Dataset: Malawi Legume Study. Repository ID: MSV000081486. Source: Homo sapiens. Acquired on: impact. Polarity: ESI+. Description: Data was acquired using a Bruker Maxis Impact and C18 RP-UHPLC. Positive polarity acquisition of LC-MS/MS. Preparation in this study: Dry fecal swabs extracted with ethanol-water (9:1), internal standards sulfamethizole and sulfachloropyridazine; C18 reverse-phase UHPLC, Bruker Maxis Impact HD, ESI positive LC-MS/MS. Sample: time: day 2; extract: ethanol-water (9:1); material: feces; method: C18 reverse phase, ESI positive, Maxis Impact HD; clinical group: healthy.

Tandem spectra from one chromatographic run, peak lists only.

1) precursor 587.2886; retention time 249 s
pic 225.141 intensité 23,
pic 331.172 intensité 30,
pic 332.177 intensité 23,
pic 343.168 intensité 74,
pic 344.178 intensité 39,
pic 346.196 intensité 53,
pic 355.259 intensité 58,
pic 373.276 intensité 22,
pic 462.212 intensité 53,
pic 463.213 intensité 54,
pic 464.221 intensité 37,
pic 465.223 intensité 39,
pic 585.279 intensité 29,
pic 587.292 intensité 100

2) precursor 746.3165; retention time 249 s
pic 209.109 intensité 8,
pic 225.105 intensité 6,
pic 238.111 intensité 8,
pic 253.133 intensité 6,
pic 297.125 intensité 76,
pic 298.126 intensité 13,
pic 299.135 intensité 7,
pic 441.165 intensité 6,
pic 523.237 intensité 12,
pic 583.261 intensité 100,
pic 584.262 intensité 33,
pic 727.303 intensité 23,
pic 728.307 intensité 10,
pic 746.321 intensité 35

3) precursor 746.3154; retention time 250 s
pic 237.107 intensité 4,
pic 238.109 intensité 3,
pic 253.139 intensité 5,
pic 269.133 intensité 3,
pic 279.114 intensité 4,
pic 297.128 intensité 50,
pic 298.129 intensité 13,
pic 299.141 intensité 9,
pic 583.258 intensité 100,
pic 584.260 intensité 36,
pic 585.272 intensité 7,
pic 727.306 intensité 7,
pic 746.315 intensité 54

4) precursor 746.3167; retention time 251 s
pic 209.113 intensité 3,
pic 237.104 intensité 4,
pic 253.136 intensité 4,
pic 269.128 intensité 4,
pic 279.120 intensité 4,
pic 297.127 intensité 56,
pic 298.132 intensité 15,
pic 299.140 intensité 7,
pic 583.259 intensité 100,
pic 584.261 intensité 33,
pic 585.267 intensité 11,
pic 746.314 intensité 36

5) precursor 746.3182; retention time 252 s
pic 239.124 intensité 4,
pic 253.138 intensité 4,
pic 269.133 intensité 8,
pic 271.107 intensité 4,
pic 279.122 intensité 4,
pic 297.127 intensité 64,
pic 298.130 intensité 16,
pic 299.138 intensité 12,
pic 533.173 intensité 4,
pic 583.115 intensité 3,
pic 583.262 intensité 100,
pic 584.269 intensité 35,
pic 585.272 intensité 14,
pic 746.319 intensité 19

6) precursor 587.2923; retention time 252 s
pic 331.162 intensité 14,
pic 334.200 intensité 17,
pic 343.168 intensité 69,
pic 344.172 intensité 22,
pic 355.270 intensité 50,
pic 356.269 intensité 19,
pic 373.274 intensité 25,
pic 393.206 intensité 14,
pic 405.205 intensité 23,
pic 462.218 intensité 41,
pic 463.214 intensité 50,
pic 464.225 intensité 36,
pic 465.225 intensité 24,
pic 587.290 intensité 100

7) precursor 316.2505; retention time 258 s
pic 85.029 intensité 20,
pic 105.036 intensité 9,
pic 122.025 intensité 8,
pic 142.951 intensité 8,
pic 149.061 intensité 89,
pic 160.097 intensité 10,
pic 173.098 intensité 7,
pic 256.154 intensité 7,
pic 257.183 intensité 14,
pic 266.254 intensité 9,
pic 272.149 intensité 8,
pic 289.141 intensité 8,
pic 314.238 intensité 8,
pic 316.254 intensité 100

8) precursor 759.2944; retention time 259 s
pic 225.105 intensité 5,
pic 227.123 intensité 5,
pic 269.132 intensité 6,
pic 297.127 intensité 47,
pic 298.128 intensité 12,
pic 339.138 intensité 8,
pic 475.173 intensité 5,
pic 523.241 intensité 5,
pic 583.261 intensité 56,
pic 584.258 intensité 16,
pic 585.275 intensité 8,
pic 741.279 intensité 9,
pic 742.276 intensité 5,
pic 759.295 intensité 100

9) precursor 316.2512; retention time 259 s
pic 85.027 intensité 66,
pic 95.048 intensité 7,
pic 95.088 intensité 8,
pic 149.061 intensité 74,
pic 150.064 intensité 29,
pic 156.063 intensité 10,
pic 172.131 intensité 8,
pic 187.049 intensité 8,
pic 187.082 intensité 16,
pic 257.178 intensité 22,
pic 279.117 intensité 8,
pic 314.243 intensité 9,
pic 314.703 intensité 10,
pic 316.252 intensité 100

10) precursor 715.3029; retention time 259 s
pic 237.105 intensité 5,
pic 279.109 intensité 5,
pic 297.127 intensité 51,
pic 298.133 intensité 8,
pic 318.166 intensité 4,
pic 523.252 intensité 4,
pic 537.249 intensité 6,
pic 565.245 intensité 4,
pic 583.260 intensité 100,
pic 584.261 intensité 33,
pic 585.273 intensité 8,
pic 667.348 intensité 5,
pic 713.420 intensité 4,
pic 715.305 intensité 55

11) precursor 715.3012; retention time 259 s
pic 210.119 intensité 4,
pic 269.133 intensité 7,
pic 297.127 intensité 56,
pic 298.129 intensité 14,
pic 299.105 intensité 3,
pic 299.141 intensité 5,
pic 583.128 intensité 3,
pic 583.259 intensité 100,
pic 584.264 intensité 29,
pic 585.255 intensité 8,
pic 586.265 intensité 3,
pic 667.340 intensité 6,
pic 715.304 intensité 71

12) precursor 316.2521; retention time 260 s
pic 85.031 intensité 31,
pic 96.091 intensité 5,
pic 105.035 intensité 8,
pic 149.063 intensité 59,
pic 151.064 intensité 6,
pic 155.137 intensité 4,
pic 157.046 intensité 4,
pic 182.868 intensité 7,
pic 187.079 intensité 4,
pic 218.063 intensité 6,
pic 257.179 intensité 13,
pic 268.306 intensité 6,
pic 275.085 intensité 4,
pic 316.251 intensité 100

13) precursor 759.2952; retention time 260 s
pic 269.134 intensité 4,
pic 279.120 intensité 4,
pic 297.126 intensité 54,
pic 298.126 intensité 9,
pic 339.133 intensité 6,
pic 463.210 intensité 6,
pic 473.160 intensité 6,
pic 583.255 intensité 48,
pic 584.267 intensité 27,
pic 585.276 intensité 6,
pic 625.266 intensité 5,
pic 741.270 intensité 6,
pic 742.279 intensité 4,
pic 759.292 intensité 100

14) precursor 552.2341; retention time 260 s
pic 269.109 intensité 9,
pic 395.231 intensité 32,
pic 413.239 intensité 58,
pic 414.244 intensité 12,
pic 431.254 intensité 46,
pic 432.255 intensité 9,
pic 457.327 intensité 8,
pic 493.196 intensité 42,
pic 511.205 intensité 30,
pic 512.206 intensité 8,
pic 513.245 intensité 9,
pic 529.218 intensité 100,
pic 530.222 intensité 32,
pic 531.215 intensité 9

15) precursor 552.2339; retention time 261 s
pic 201.166 intensité 6,
pic 395.227 intensité 20,
pic 413.242 intensité 59,
pic 414.245 intensité 13,
pic 431.248 intensité 17,
pic 432.256 intensité 6,
pic 449.263 intensité 6,
pic 493.197 intensité 26,
pic 494.194 intensité 8,
pic 511.205 intensité 25,
pic 512.211 intensité 10,
pic 529.222 intensité 100,
pic 530.218 intensité 20,
pic 531.214 intensité 9

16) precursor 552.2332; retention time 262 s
pic 395.229 intensité 12,
pic 396.225 intensité 7,
pic 413.240 intensité 40,
pic 414.241 intensité 9,
pic 431.248 intensité 14,
pic 432.259 intensité 6,
pic 449.260 intensité 7,
pic 493.198 intensité 24,
pic 494.201 intensité 9,
pic 511.210 intensité 26,
pic 512.214 intensité 13,
pic 529.219 intensité 100,
pic 530.222 intensité 33,
pic 531.217 intensité 6

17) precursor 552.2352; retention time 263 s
pic 269.109 intensité 5,
pic 331.165 intensité 5,
pic 395.234 intensité 25,
pic 413.239 intensité 65,
pic 414.243 intensité 16,
pic 431.253 intensité 22,
pic 449.262 intensité 5,
pic 493.195 intensité 20,
pic 494.209 intensité 6,
pic 511.207 intensité 39,
pic 512.206 intensité 11,
pic 529.219 intensité 100,
pic 530.220 intensité 26,
pic 531.219 intensité 8

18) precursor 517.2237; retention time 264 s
pic 81.069 intensité 5,
pic 123.119 intensité 4,
pic 135.117 intensité 5,
pic 142.940 intensité 100,
pic 160.951 intensité 12,
pic 272.189 intensité 4,
pic 293.211 intensité 4,
pic 385.202 intensité 5,
pic 431.083 intensité 5,
pic 464.096 intensité 5,
pic 479.285 intensité 5,
pic 515.306 intensité 5,
pic 515.348 intensité 9,
pic 517.225 intensité 61

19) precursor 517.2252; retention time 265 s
pic 142.939 intensité 100,
pic 146.049 intensité 3,
pic 162.117 intensité 5,
pic 173.061 intensité 3,
pic 215.183 intensité 4,
pic 357.291 intensité 5,
pic 419.248 intensité 4,
pic 435.267 intensité 4,
pic 451.264 intensité 5,
pic 479.287 intensité 3,
pic 517.223 intensité 36

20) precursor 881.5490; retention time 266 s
pic 135.118 intensité 5,
pic 159.125 intensité 7,
pic 161.138 intensité 5,
pic 195.135 intensité 6,
pic 319.245 intensité 6,
pic 337.261 intensité 9,
pic 355.264 intensité 90,
pic 356.272 intensité 22,
pic 373.276 intensité 100,
pic 374.278 intensité 34,
pic 375.287 intensité 10,
pic 391.288 intensité 15,
pic 409.297 intensité 55,
pic 410.303 intensité 23

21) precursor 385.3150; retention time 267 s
pic 121.108 intensité 6,
pic 131.092 intensité 10,
pic 135.117 intensité 7,
pic 145.097 intensité 7,
pic 163.148 intensité 7,
pic 201.169 intensité 7,
pic 227.179 intensité 6,
pic 254.206 intensité 6,
pic 257.199 intensité 8,
pic 323.282 intensité 6,
pic 367.295 intensité 12,
pic 368.307 intensité 6,
pic 383.265 intensité 9,
pic 385.315 intensité 100

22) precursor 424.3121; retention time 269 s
pic 159.121 intensité 7,
pic 171.118 intensité 6,
pic 199.147 intensité 7,
pic 207.048 intensité 8,
pic 295.209 intensité 8,
pic 298.253 intensité 6,
pic 325.666 intensité 6,
pic 335.234 intensité 6,
pic 353.250 intensité 44,
pic 371.259 intensité 100,
pic 372.266 intensité 23,
pic 403.149 intensité 6,
pic 404.327 intensité 6,
pic 424.311 intensité 43

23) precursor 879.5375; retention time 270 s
pic 159.120 intensité 11,
pic 353.249 intensité 30,
pic 355.269 intensité 8,
pic 357.282 intensité 34,
pic 358.292 intensité 10,
pic 371.262 intensité 100,
pic 372.268 intensité 32,
pic 373.266 intensité 12,
pic 389.275 intensité 21,
pic 425.275 intensité 11,
pic 429.260 intensité 8,
pic 569.743 intensité 11,
pic 781.570 intensité 10,
pic 782.562 intensité 15

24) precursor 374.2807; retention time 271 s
pic 147.120 intensité 5,
pic 159.118 intensité 6,
pic 199.151 intensité 6,
pic 213.168 intensité 6,
pic 239.184 intensité 6,
pic 245.158 intensité 9,
pic 247.171 intensité 11,
pic 261.187 intensité 6,
pic 337.257 intensité 6,
pic 355.267 intensité 100,
pic 356.270 intensité 26,
pic 357.275 intensité 6,
pic 372.264 intensité 6,
pic 374.280 intensité 25

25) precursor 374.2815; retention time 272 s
pic 145.103 intensité 6,
pic 159.119 intensité 6,
pic 185.136 intensité 4,
pic 199.151 intensité 6,
pic 213.167 intensité 7,
pic 227.182 intensité 4,
pic 239.183 intensité 10,
pic 245.157 intensité 8,
pic 254.207 intensité 6,
pic 273.188 intensité 4,
pic 337.257 intensité 5,
pic 355.267 intensité 100,
pic 356.271 intensité 30,
pic 374.282 intensité 11

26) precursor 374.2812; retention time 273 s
pic 145.103 intensité 4,
pic 159.119 intensité 6,
pic 185.135 intensité 4,
pic 199.151 intensité 5,
pic 213.167 intensité 6,
pic 227.182 intensité 4,
pic 239.183 intensité 10,
pic 245.157 intensité 7,
pic 254.207 intensité 6,
pic 337.257 intensité 6,
pic 355.268 intensité 100,
pic 356.271 intensité 30,
pic 357.274 intensité 4,
pic 374.282 intensité 10

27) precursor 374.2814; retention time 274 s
pic 145.103 intensité 6,
pic 159.119 intensité 5,
pic 171.119 intensité 4,
pic 185.136 intensité 5,
pic 199.151 intensité 5,
pic 213.167 intensité 7,
pic 227.183 intensité 4,
pic 239.183 intensité 11,
pic 245.156 intensité 6,
pic 254.206 intensité 6,
pic 337.257 intensité 6,
pic 355.267 intensité 100,
pic 356.270 intensité 30,
pic 374.281 intensité 10

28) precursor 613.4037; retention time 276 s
pic 127.114 intensité 13,
pic 175.151 intensité 17,
pic 201.166 intensité 16,
pic 215.178 intensité 10,
pic 255.212 intensité 11,
pic 365.325 intensité 25,
pic 383.337 intensité 100,
pic 384.338 intensité 33,
pic 401.348 intensité 31,
pic 402.344 intensité 11,
pic 403.349 intensité 8,
pic 413.245 intensité 8,
pic 541.377 intensité 8,
pic 559.369 intensité 18

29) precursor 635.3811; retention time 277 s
pic 135.063 intensité 9,
pic 178.175 intensité 8,
pic 217.035 intensité 9,
pic 337.117 intensité 8,
pic 355.265 intensité 20,
pic 373.248 intensité 9,
pic 385.343 intensité 9,
pic 401.351 intensité 9,
pic 447.253 intensité 22,
pic 459.351 intensité 24,
pic 460.353 intensité 16,
pic 465.258 intensité 8,
pic 501.364 intensité 9,
pic 635.384 intensité 100

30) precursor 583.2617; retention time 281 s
pic 142.942 intensité 6,
pic 164.917 intensité 3,
pic 209.110 intensité 4,
pic 241.104 intensité 3,
pic 253.089 intensité 3,
pic 297.127 intensité 40,
pic 298.129 intensité 13,
pic 299.140 intensité 7,
pic 357.312 intensité 4,
pic 466.247 intensité 3,
pic 471.271 intensité 3,
pic 499.214 intensité 10,
pic 581.378 intensité 4,
pic 583.259 intensité 100
